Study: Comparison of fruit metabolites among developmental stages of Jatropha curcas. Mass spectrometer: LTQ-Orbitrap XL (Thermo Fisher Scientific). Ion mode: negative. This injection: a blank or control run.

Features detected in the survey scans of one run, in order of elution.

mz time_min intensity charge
198.024 29.96 2.9e4 -
223.045 29.99 3.5e4 -
188.680 29.99 3.1e4 -
188.673 30.02 2.6e4 -
188.710 30.05 5.2e4 -
417.092 30.05 3.3e4 -
124.980 30.08 4.7e4 -
1137.653 30.08 3.5e4 -
140.986 30.08 2.8e4 -
265.970 30.11 5.8e4 -
577.175 30.11 5.1e4 -
218.958 30.11 4.8e4 -
159.030 30.11 2.5e4 -
173.118 30.14 3.5e4 -
185.001 30.14 3.3e4 -
129.019 30.17 5.7e4 -
283.954 30.17 4.0e4 -
254.938 30.17 3.5e4 -
401.021 30.20 5.3e4 -
208.054 30.23 5.7e4 -
385.081 30.23 5.0e4 -
577.308 30.23 4.0e4 -
218.966 30.23 3.5e4 -
176.038 30.23 2.6e4 -
829.316 30.26 4.9e4 -
720.195 30.26 4.6e4 -
173.045 30.26 3.6e4 -
281.957 30.26 3.5e4 -
478.058 30.26 3.3e4 -
304.102 30.26 2.7e4 -
700.208 30.32 4.0e4 -
577.435 30.32 3.4e4 -
661.388 30.35 5.4e4 -
577.118 30.35 4.7e4 -
253.056 30.35 3.9e4 -
577.153 30.38 4.6e4 -
792.078 30.38 2.8e4 -
494.031 30.40 4.3e4 -
577.267 30.43 5.8e4 -
577.347 30.43 5.6e4 -
431.219 30.46 3.5e4 -
1041.635 30.46 3.4e4 -
348.092 30.49 4.3e4 -
220.965 30.49 3.9e4 -
198.020 30.52 2.9e4 -
577.199 30.55 6.2e4 -
325.183 30.55 6.1e4 -
577.231 30.55 3.7e4 -
1163.674 30.55 3.6e4 -
878.332 30.55 3.2e4 -
577.129 30.58 3.9e4 -
1041.607 30.58 3.8e4 -
577.166 30.58 3.7e4 -
244.985 30.61 4.4e4 -
207.056 30.61 3.5e4 -
323.126 30.61 2.9e4 -
288.946 30.64 3.9e4 -
140.986 30.64 3.7e4 -
215.128 30.64 3.3e4 -
188.676 30.64 2.8e4 -
836.356 30.70 5.1e4 -
223.045 30.70 3.8e4 -
160.842 30.73 5.0e4 -
714.255 30.73 3.0e4 -
401.021 30.76 5.3e4 -
268.961 30.76 3.9e4 -
396.102 30.79 5.2e4 -
348.089 30.79 4.3e4 -
131.035 30.82 5.8e4 -
219.845 30.82 2.9e4 -
188.735 30.82 2.8e4 -
577.030 30.85 6.1e4 -
220.965 30.85 4.7e4 -
576.957 30.88 3.5e4 -
219.050 30.96 4.6e4 -
256.935 30.96 4.2e4 -
1041.632 30.96 3.2e4 -
220.967 30.96 3.1e4 -
188.707 30.99 5.3e4 -
577.193 30.99 4.4e4 -
1041.603 31.02 3.5e4 -
792.074 31.02 3.1e4 -
447.250 31.05 3.3e4 -
385.081 31.08 3.0e4 -
577.471 31.11 4.4e4 -
720.194 31.11 4.1e4 -
687.576 31.11 3.9e4 -
188.678 31.11 2.9e4 -
218.958 31.14 5.4e4 -
829.317 31.14 3.6e4 -
577.347 31.14 3.4e4 -
1181.433 31.17 5.4e4 -
223.045 31.20 4.8e4 -
128.035 31.20 4.8e4 -
1162.673 31.20 4.4e4 -
577.432 31.20 3.8e4 -
446.068 31.20 3.5e4 -
268.961 31.20 3.5e4 -
577.261 31.23 5.7e4 -
188.712 31.23 5.2e4 -
